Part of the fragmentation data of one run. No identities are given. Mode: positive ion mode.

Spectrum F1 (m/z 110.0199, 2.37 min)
89.5071 : 197
97.9338 : 76
98.5112 : 1000
107.5176 : 93
110.0192 : 162

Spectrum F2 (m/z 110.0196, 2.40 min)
83.4991 : 146
87.0047 : 156
89.5045 : 138
96.4535 : 39
98.5122 : 1000
98.6787 : 72
103.9580 : 101
110.0205 : 117

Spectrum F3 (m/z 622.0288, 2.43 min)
184.9771 : 27
227.9285 : 71
245.9294 : 47
247.9953 : 31
248.9170 : 34
269.9523 : 30
274.9395 : 35
331.9480 : 29
332.9457 : 30
369.9708 : 33
373.9731 : 31
374.9751 : 27
393.9757 : 58
435.1520 : 27
476.0000 : 34
540.0078 : 120
558.0162 : 49
622.0260 : 1000

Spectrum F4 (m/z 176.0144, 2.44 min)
106.9902 : 199
116.9762 : 62
125.0025 : 142
133.0078 : 162
134.9860 : 114
152.9341 : 290
158.0021 : 1000
158.9614 : 244
176.0140 : 213

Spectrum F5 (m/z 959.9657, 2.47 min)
113.0701 : 309
283.1692 : 212
368.9689 : 284
369.2213 : 297
383.1620 : 186
423.0751 : 169
513.9433 : 161
548.4582 : 169
582.9720 : 250
663.2975 : 178
669.9980 : 203
723.9012 : 178
858.8774 : 288
868.0358 : 313
924.4334 : 174
944.9097 : 203
958.0269 : 369
959.9561 : 1000

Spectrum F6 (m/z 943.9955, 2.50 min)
193.0780 : 99
299.1664 : 77
308.0045 : 73
428.7214 : 78
524.7426 : 43
529.0545 : 49
644.3016 : 83
680.7602 : 66
738.0591 : 79
754.1532 : 60
782.7498 : 90
807.9902 : 88
817.2252 : 43
843.4196 : 105
856.9271 : 53
861.8665 : 51
900.1254 : 49
943.9988 : 1000

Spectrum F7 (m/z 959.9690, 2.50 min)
121.0608 : 125
229.1116 : 54
308.8532 : 296
412.8540 : 238
432.8596 : 229
584.8405 : 242
643.7946 : 200
673.0153 : 275
729.1339 : 112
730.9391 : 92
746.5206 : 100
781.4454 : 221
841.8123 : 75
886.2189 : 112
921.9745 : 254
959.9800 : 1000

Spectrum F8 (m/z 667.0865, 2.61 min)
223.9348 : 74
246.9217 : 115
290.9286 : 70
292.9263 : 96
325.1796 : 63
350.9418 : 69
352.9700 : 58
388.1401 : 83
395.1722 : 109
413.9765 : 134
477.9881 : 57
539.9899 : 70
558.0281 : 74
585.1003 : 57
622.0231 : 1000
623.0314 : 346
624.0363 : 68
631.1498 : 57

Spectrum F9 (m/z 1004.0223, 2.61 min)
83.0214 : 139
295.1841 : 102
537.0686 : 35
592.7867 : 64
597.8920 : 44
741.8005 : 163
840.8837 : 121
934.9171 : 33
943.9138 : 121
943.9858 : 1000
944.7878 : 71
944.9983 : 261
947.1257 : 84
957.9643 : 86

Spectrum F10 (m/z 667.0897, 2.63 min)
229.9190 : 88
289.9443 : 86
331.9561 : 58
393.9695 : 121
413.9756 : 91
415.9503 : 124
477.9960 : 84
516.8908 : 62
538.2565 : 49
540.0189 : 121
558.0156 : 48
559.0352 : 45
574.0153 : 54
602.0248 : 79
622.0338 : 1000
622.1287 : 45
623.0178 : 111
652.8658 : 61

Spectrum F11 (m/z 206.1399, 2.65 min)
160.1303 : 753
162.0906 : 889
165.0030 : 1000
167.0119 : 531
169.0335 : 790
170.1174 : 691
186.9524 : 741
188.1514 : 852
188.1837 : 235

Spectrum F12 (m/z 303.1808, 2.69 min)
165.0900 : 482
166.1001 : 78
179.1089 : 55
195.0984 : 1000
196.0981 : 159
207.0062 : 41
235.9617 : 39
239.8335 : 46
241.1419 : 44
263.0539 : 42
271.1174 : 53
271.1522 : 209
272.1482 : 72
289.1609 : 32

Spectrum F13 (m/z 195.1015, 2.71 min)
154.1199 : 77
165.0889 : 1000
166.0917 : 265
170.9640 : 112
177.9388 : 155

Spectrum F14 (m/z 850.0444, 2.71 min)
228.1179 : 266
228.1438 : 228
325.1738 : 196
411.9392 : 158
450.7660 : 162
451.7498 : 133
476.3818 : 149
540.7792 : 124
546.9879 : 165
551.0065 : 176
556.0438 : 199
687.5803 : 196
691.0629 : 122
694.0677 : 124
782.8568 : 210
807.9980 : 1000
808.9954 : 253
850.0435 : 528

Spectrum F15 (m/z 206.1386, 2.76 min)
125.9832 : 184
143.9974 : 88
147.0926 : 43
164.9975 : 111
168.0223 : 186
170.1176 : 209
184.9717 : 132
188.1335 : 162
189.1232 : 128
206.1366 : 1000

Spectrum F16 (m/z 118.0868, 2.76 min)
118.0838 : 1000
118.1508 : 126

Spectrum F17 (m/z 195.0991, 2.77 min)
77.0017 : 164
95.0822 : 186
165.0896 : 1000
166.0905 : 192
170.9573 : 139
179.0671 : 137
195.1008 : 540

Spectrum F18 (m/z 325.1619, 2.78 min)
109.1043 : 116
137.9255 : 26
166.0858 : 113
184.0351 : 104
189.9753 : 82
209.0808 : 91
227.1994 : 78
227.9956 : 97
257.0184 : 70
264.0014 : 52
275.8087 : 86
302.0694 : 69
309.2270 : 63
325.1588 : 1000

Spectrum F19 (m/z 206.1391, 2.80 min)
102.0563 : 231
143.9940 : 172
147.0548 : 132
189.0980 : 146
206.1404 : 1000

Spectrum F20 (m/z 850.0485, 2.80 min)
196.0921 : 169
247.9427 : 130
317.9159 : 126
406.8981 : 132
506.7430 : 156
543.9373 : 130
563.9689 : 130
576.9665 : 185
590.0186 : 111
615.9514 : 117
635.8269 : 126
698.8500 : 132
699.8133 : 151
720.3695 : 119
761.8000 : 145
808.0079 : 1000
810.0095 : 122
850.0412 : 458

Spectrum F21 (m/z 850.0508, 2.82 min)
216.9527 : 122
287.0904 : 103
346.7506 : 140
352.9443 : 96
529.9566 : 119
543.9706 : 119
608.9042 : 106
622.0520 : 119
647.0809 : 88
663.8907 : 119
673.9252 : 150
747.6379 : 101
807.8699 : 88
808.0046 : 1000
808.1022 : 153
809.0219 : 140
810.0039 : 108
826.0825 : 122

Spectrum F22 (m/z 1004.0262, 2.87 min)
208.0872 : 202
317.1389 : 242
374.9505 : 148
426.8735 : 127
479.9329 : 133
501.7210 : 151
653.6994 : 163
683.7440 : 127
701.0504 : 257
786.8038 : 221
864.5657 : 121
943.9968 : 1000
944.9384 : 160
944.9990 : 100
945.0558 : 221
946.6805 : 82
961.9978 : 154
978.8738 : 187

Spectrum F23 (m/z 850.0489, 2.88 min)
177.0871 : 120
227.9412 : 115
228.1148 : 125
239.1007 : 128
248.9182 : 149
271.9335 : 134
319.9338 : 115
346.8221 : 142
378.9570 : 142
401.9249 : 132
417.8674 : 110
429.9486 : 115
542.2292 : 123
609.9054 : 111
612.7726 : 115
676.0023 : 115
807.9941 : 1000
850.0500 : 144

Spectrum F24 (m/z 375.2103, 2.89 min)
163.0719 : 350
165.0841 : 205
177.0878 : 388
195.1037 : 177
207.0971 : 276
235.1035 : 72
239.1229 : 316
267.1316 : 1000
279.1288 : 109
283.1456 : 114
283.1710 : 76
285.1399 : 224
311.1583 : 370
312.1602 : 83
314.1514 : 150
343.1813 : 549
361.1953 : 419
362.1979 : 88

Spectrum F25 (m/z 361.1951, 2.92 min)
156.1115 : 339
159.0883 : 356
163.0777 : 369
188.0478 : 284
208.0852 : 292
222.1528 : 110
238.8455 : 267
238.9981 : 259
255.1171 : 237
258.9368 : 161
267.1339 : 1000
295.1623 : 237
299.1663 : 390
343.1755 : 271
359.1979 : 225

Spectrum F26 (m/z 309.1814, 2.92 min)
111.1291 : 140
120.0831 : 116
153.0067 : 166
159.9704 : 218
164.8961 : 52
172.0323 : 104
176.0430 : 137
213.0071 : 97
269.2780 : 123
309.1856 : 1000

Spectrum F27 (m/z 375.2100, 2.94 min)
163.0735 : 477
164.0757 : 77
165.0907 : 117
177.0850 : 187
178.0890 : 84
195.0993 : 130
207.0978 : 271
238.1088 : 102
267.1308 : 1000
282.1311 : 86
283.1536 : 216
285.1081 : 69
285.1397 : 290
311.1620 : 216
312.1602 : 84
314.1529 : 196
343.1835 : 596
361.2006 : 136

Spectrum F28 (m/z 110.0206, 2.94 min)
89.5042 : 198
97.5146 : 142
98.5117 : 1000
98.7755 : 41
99.0116 : 181
110.0182 : 255

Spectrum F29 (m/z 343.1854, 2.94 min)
163.0722 : 1000
165.0872 : 376
166.0838 : 160
177.0928 : 390
183.0633 : 133
195.0947 : 387
206.0732 : 178
207.1021 : 354
236.1021 : 170
237.1210 : 305
239.1253 : 161
261.9807 : 166
267.1310 : 845
268.1311 : 145
283.1504 : 168
301.0730 : 166
302.8168 : 129
321.0956 : 152

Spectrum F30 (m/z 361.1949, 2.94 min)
105.0368 : 352
163.0757 : 1000
200.0791 : 183
207.0950 : 231
267.2213 : 365
268.1206 : 166
280.9477 : 359
282.1378 : 228
283.1489 : 224
297.1434 : 145
299.1514 : 286
300.1599 : 45
305.1703 : 207
317.8665 : 255
319.1359 : 238
321.2646 : 228
328.1652 : 231

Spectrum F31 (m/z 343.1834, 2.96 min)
163.0684 : 566
164.0747 : 173
165.0855 : 187
177.0898 : 209
195.0915 : 249
207.1010 : 434
208.0914 : 211
239.1150 : 160
242.0739 : 173
253.1622 : 190
267.0328 : 255
267.1288 : 1000
271.1588 : 184
283.1555 : 358
296.1944 : 168
314.1536 : 146
317.8853 : 171
329.1691 : 179

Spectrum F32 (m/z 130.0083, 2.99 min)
85.0693 : 339
110.0181 : 402
113.0577 : 510
130.0043 : 1000

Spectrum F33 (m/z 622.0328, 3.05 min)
212.0600 : 18
249.9262 : 29
270.0021 : 16
290.0027 : 19
331.9515 : 27
333.9518 : 31
351.9611 : 23
371.1250 : 16
393.9839 : 19
395.9720 : 18
413.9712 : 19
415.9576 : 18
479.0000 : 17
492.9642 : 18
526.1646 : 24
540.0031 : 111
558.0157 : 41
622.0272 : 1000

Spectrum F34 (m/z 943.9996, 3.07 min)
260.8707 : 24
351.8997 : 44
442.2472 : 147
566.9600 : 135
629.5969 : 135
634.9565 : 105
645.5394 : 81
657.1476 : 97
702.0892 : 83
710.1468 : 38
723.0768 : 105
730.9691 : 75
738.7825 : 153
747.8609 : 71
753.6213 : 85
795.3084 : 234
944.0058 : 1000

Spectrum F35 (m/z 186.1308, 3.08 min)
113.9627 : 300
114.9725 : 212
117.9782 : 300
120.9441 : 346
128.9529 : 496
144.9909 : 358
145.1060 : 279
146.9367 : 79
148.9583 : 242
158.1185 : 312
163.1113 : 1000
163.9455 : 354
181.1243 : 304
181.9523 : 312

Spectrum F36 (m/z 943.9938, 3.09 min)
140.0703 : 150
278.1247 : 144
386.0276 : 53
455.7456 : 170
575.0585 : 72
610.9880 : 104
742.5229 : 55
746.4135 : 144
778.9891 : 86
796.8047 : 85
811.0459 : 73
835.8645 : 56
848.9731 : 83
855.8604 : 81
867.7366 : 52
922.0167 : 55
934.5646 : 70
943.9989 : 1000

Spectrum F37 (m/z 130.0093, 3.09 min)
88.9791 : 242
130.0092 : 1000

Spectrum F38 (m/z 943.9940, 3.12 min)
353.9885 : 161
376.9087 : 177
378.6715 : 86
443.8458 : 203
526.8449 : 83
552.2568 : 111
592.7873 : 123
602.8065 : 153
603.8092 : 101
606.8593 : 113
680.6864 : 139
691.7531 : 99
795.2628 : 101
829.3917 : 167
859.9147 : 81
880.6504 : 81
881.0035 : 133
944.0012 : 1000

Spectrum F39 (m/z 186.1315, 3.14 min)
84.9629 : 279
103.0564 : 393
114.9658 : 429
117.9310 : 301
118.0025 : 297
127.0914 : 174
129.0509 : 365
143.9989 : 297
162.0053 : 420
163.1190 : 1000

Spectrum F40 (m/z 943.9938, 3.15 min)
250.9770 : 163
330.9890 : 163
451.1190 : 61
531.2645 : 165
535.2228 : 95
563.0798 : 106
565.7847 : 81
592.4862 : 129
598.1255 : 172
669.9177 : 104
697.2355 : 109
704.1393 : 172
716.7068 : 240
778.3411 : 104
850.6298 : 93
856.6652 : 61
922.0041 : 77
943.9836 : 1000

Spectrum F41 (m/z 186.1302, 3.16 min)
144.9858 : 389
145.1046 : 736
145.9331 : 389
163.1169 : 1000
164.1177 : 327

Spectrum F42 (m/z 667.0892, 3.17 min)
218.9510 : 82
228.9751 : 75
331.9621 : 99
334.9313 : 102
393.9717 : 75
413.9766 : 121
415.9865 : 80
463.9608 : 90
467.0229 : 105
474.0885 : 65
493.1507 : 77
518.9064 : 110
540.1189 : 161
605.1846 : 100
605.5013 : 75
621.9539 : 80
622.0253 : 1000
623.0217 : 270

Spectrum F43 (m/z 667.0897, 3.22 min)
275.0995 : 83
277.2111 : 102
287.9449 : 65
289.9389 : 95
302.2025 : 83
336.9517 : 119
419.0501 : 78
427.8865 : 73
435.9766 : 81
457.2081 : 80
488.1671 : 51
489.1135 : 76
526.9603 : 56
540.0016 : 106
580.8809 : 82
622.0284 : 1000
622.1031 : 95
624.0505 : 77

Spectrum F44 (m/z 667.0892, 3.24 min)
190.0222 : 80
229.9520 : 78
247.9341 : 88
280.8098 : 92
353.9325 : 93
362.9402 : 121
377.2054 : 92
413.1157 : 69
455.9860 : 72
473.9830 : 73
477.9856 : 209
479.9579 : 74
544.9347 : 114
558.0029 : 98
559.0183 : 70
607.3776 : 133
622.0261 : 1000
623.0208 : 170

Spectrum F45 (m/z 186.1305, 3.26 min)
89.0399 : 356
96.0233 : 353
117.9321 : 226
127.0915 : 489
128.9698 : 130
142.0841 : 105
143.9965 : 167
145.1053 : 573
145.9518 : 186
158.1171 : 489
163.1103 : 808
163.8310 : 173
179.9782 : 241
181.1210 : 254
186.1283 : 1000

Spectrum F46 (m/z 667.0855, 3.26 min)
231.9536 : 73
333.0828 : 100
341.2462 : 73
371.9535 : 81
373.9658 : 88
392.6872 : 103
404.8344 : 60
444.0447 : 95
455.8544 : 84
455.9934 : 133
457.9908 : 74
472.1280 : 69
480.9680 : 63
612.8595 : 91
621.9446 : 74
622.0278 : 1000
623.0323 : 259
644.2244 : 68

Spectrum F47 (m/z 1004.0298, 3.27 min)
294.1496 : 76
337.2287 : 168
371.9099 : 107
407.0202 : 146
424.8976 : 78
433.9500 : 116
443.0306 : 105
716.9927 : 90
742.8774 : 117
750.7697 : 88
793.2967 : 78
903.2721 : 143
943.9874 : 1000
944.0613 : 166
945.0132 : 99
945.0700 : 90
946.0179 : 107
983.9087 : 83

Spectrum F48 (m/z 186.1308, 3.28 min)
85.0733 : 239
86.0584 : 242
100.9298 : 200
112.1111 : 257
127.0944 : 359
140.0590 : 215
143.0202 : 160
143.9926 : 197
145.1069 : 521
145.9345 : 210
145.9529 : 242
146.0003 : 127
158.1144 : 446
163.1148 : 1000
163.9666 : 67
167.1055 : 207
181.1243 : 249

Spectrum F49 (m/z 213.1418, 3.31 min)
111.0422 : 172
127.0337 : 64
131.9289 : 74
135.1180 : 76
145.0448 : 27
170.9421 : 48
194.9537 : 68
195.1320 : 159
213.1422 : 1000

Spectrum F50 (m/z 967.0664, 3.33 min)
258.9650 : 35
320.9171 : 32
333.0593 : 52
451.9534 : 46
533.9566 : 35
545.9724 : 42
565.9639 : 37
677.9893 : 67
789.9927 : 130
791.0076 : 48
921.9225 : 70
922.0040 : 1000
923.0088 : 314

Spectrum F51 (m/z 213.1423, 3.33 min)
95.0862 : 86
105.0708 : 115
112.0437 : 113
113.0192 : 100
113.8660 : 100
124.9639 : 80
127.0937 : 120
131.9281 : 109
173.0497 : 133
190.0636 : 91
194.1265 : 89
195.1311 : 70
213.1433 : 1000

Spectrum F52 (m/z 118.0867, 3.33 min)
114.0236 : 135
118.0866 : 1000

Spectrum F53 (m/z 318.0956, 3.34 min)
164.0768 : 193
187.0191 : 230
187.1456 : 104
216.0497 : 1000
225.1052 : 121
235.0889 : 93
236.9696 : 95
241.1322 : 88
244.0576 : 143
246.0569 : 273
258.0596 : 273
259.0608 : 88
273.2215 : 156
275.1003 : 98
287.0785 : 259
293.8785 : 154
298.2186 : 106
318.0955 : 185

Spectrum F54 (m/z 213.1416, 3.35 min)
113.0190 : 108
129.0507 : 103
131.9272 : 159
152.0411 : 74
153.0824 : 69
156.0096 : 102
172.9573 : 193
173.9191 : 68
193.9959 : 92
195.0907 : 82
195.1309 : 65
195.1457 : 91
213.1420 : 1000

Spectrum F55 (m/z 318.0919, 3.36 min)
132.0786 : 447
139.1122 : 312
163.0712 : 986
165.0740 : 163
168.8712 : 354
187.0269 : 326
216.0467 : 554
228.0475 : 516
230.8683 : 256
239.1287 : 423
240.1248 : 358
241.1352 : 856
246.0637 : 1000
258.0609 : 312
288.9681 : 423

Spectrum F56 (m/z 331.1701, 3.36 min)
95.0839 : 210
141.1489 : 200
163.0735 : 1000
195.0971 : 245
220.0051 : 252
225.1051 : 873
232.9357 : 139
237.8895 : 205
239.1249 : 391
256.0321 : 112
286.2774 : 198
287.1262 : 142
289.2080 : 161
301.1575 : 531
301.1865 : 181
307.2032 : 193
312.9822 : 210
315.9096 : 174

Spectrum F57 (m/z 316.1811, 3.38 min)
97.0649 : 38
147.0757 : 40
149.9773 : 38
163.0732 : 628
177.0886 : 149
183.1465 : 41
194.1012 : 48
206.0274 : 36
207.0995 : 121
209.1164 : 102
219.0693 : 31
238.8347 : 35
239.1251 : 1000
239.2801 : 42
240.1194 : 48
280.2814 : 44
292.8789 : 38
299.2641 : 33

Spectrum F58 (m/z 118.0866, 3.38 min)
99.0594 : 166
118.0876 : 1000

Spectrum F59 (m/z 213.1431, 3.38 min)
103.0537 : 175
110.1042 : 281
111.0313 : 52
125.9775 : 30
129.0577 : 148
143.9926 : 140
167.0090 : 165
172.9542 : 195
196.1345 : 180
213.1413 : 1000

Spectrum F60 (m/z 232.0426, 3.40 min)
131.0596 : 329
167.0158 : 1000
168.9444 : 215
212.0312 : 244
214.0798 : 206
230.0507 : 343

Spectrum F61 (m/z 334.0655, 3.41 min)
195.8682 : 119
201.0599 : 200
206.1116 : 61
225.1087 : 867
239.1102 : 225
244.0685 : 184
246.0230 : 97
259.8416 : 119
289.1754 : 67
292.1155 : 160
298.0435 : 126
313.1976 : 72
325.2116 : 94
331.3551 : 81
332.1731 : 65
334.0675 : 1000

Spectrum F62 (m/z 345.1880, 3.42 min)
132.9367 : 91
140.0708 : 148
163.0719 : 490
176.9287 : 84
177.0888 : 1000
177.1427 : 121
204.1061 : 117
207.1005 : 604
209.1212 : 125
239.1216 : 102
240.1226 : 106
253.1381 : 96
256.2113 : 114
269.1379 : 419
283.1494 : 327
315.1808 : 218
322.0648 : 109
345.1912 : 99

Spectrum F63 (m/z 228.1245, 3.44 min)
130.9730 : 252
141.9618 : 282
210.1433 : 301
211.1441 : 515
228.1247 : 1000

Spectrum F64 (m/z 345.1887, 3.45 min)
101.0590 : 139
127.0802 : 130
163.0706 : 591
164.0790 : 138
177.0618 : 135
177.0879 : 873
179.0930 : 106
193.0846 : 165
207.0988 : 1000
239.1224 : 361
244.0510 : 114
269.1340 : 510
269.1835 : 130
270.1367 : 130
278.8887 : 255
305.9741 : 130
315.2063 : 105
331.1660 : 142

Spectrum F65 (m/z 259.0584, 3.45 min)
113.1372 : 170
117.0892 : 648
123.1174 : 1000
212.0528 : 659
222.9898 : 568
244.1250 : 568

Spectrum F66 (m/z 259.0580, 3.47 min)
95.8562 : 39
259.0577 : 1000

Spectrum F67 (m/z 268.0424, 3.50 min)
97.0967 : 164
106.0075 : 134
184.8433 : 162
226.1232 : 106
239.1233 : 35
251.1467 : 136
268.0412 : 1000

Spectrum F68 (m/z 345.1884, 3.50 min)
164.1509 : 66
177.0894 : 1000
207.0975 : 521
208.0992 : 414
209.1122 : 249
209.1504 : 269
236.9425 : 164
260.0866 : 260
264.2539 : 140
269.1308 : 216
270.1292 : 219
285.0536 : 142
312.1591 : 77
343.1687 : 153

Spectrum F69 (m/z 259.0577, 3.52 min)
89.0596 : 66
91.0399 : 62
117.0919 : 51
223.1246 : 64
234.9497 : 75
236.8224 : 40
257.2533 : 112
259.0611 : 1000

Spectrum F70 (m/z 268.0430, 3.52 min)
111.1136 : 132
198.9123 : 96
220.2677 : 84
226.0730 : 175
249.1842 : 185
268.0442 : 1000

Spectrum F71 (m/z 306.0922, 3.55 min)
143.0739 : 133
167.0186 : 749
168.0194 : 124
184.0421 : 131
187.0211 : 114
210.8936 : 131
226.0591 : 177
228.0425 : 103
239.1117 : 112
244.0603 : 97
246.0582 : 1000
246.8721 : 168
247.0707 : 131
253.8842 : 110
262.0699 : 189
271.9466 : 101
285.0781 : 166
287.0826 : 124

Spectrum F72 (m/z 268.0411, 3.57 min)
85.1062 : 270
133.0845 : 190
139.1113 : 256
179.0604 : 250
205.1523 : 148
232.9304 : 31
251.0579 : 199
251.1261 : 131
268.0418 : 1000

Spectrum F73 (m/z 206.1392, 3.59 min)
160.9661 : 111
161.3275 : 27
206.1364 : 1000

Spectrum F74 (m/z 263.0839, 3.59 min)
91.0539 : 155
120.9864 : 160
151.0596 : 174
154.9660 : 281
155.9601 : 44
167.0063 : 160
167.0780 : 194
173.0023 : 194
202.0367 : 184
222.0520 : 119
241.0885 : 223
244.0699 : 266
245.0679 : 174
245.1359 : 225
246.0600 : 1000
257.9929 : 136
261.2227 : 92

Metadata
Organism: Homo sapiens
MS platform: maXis
Sample: method: C18 reverse phase, ESI positive, maXis; material: saliva; clinical group: severe dental caries; dentition stage: Mixed; extract: methanol-water (4:1)
Study: Children Saliva
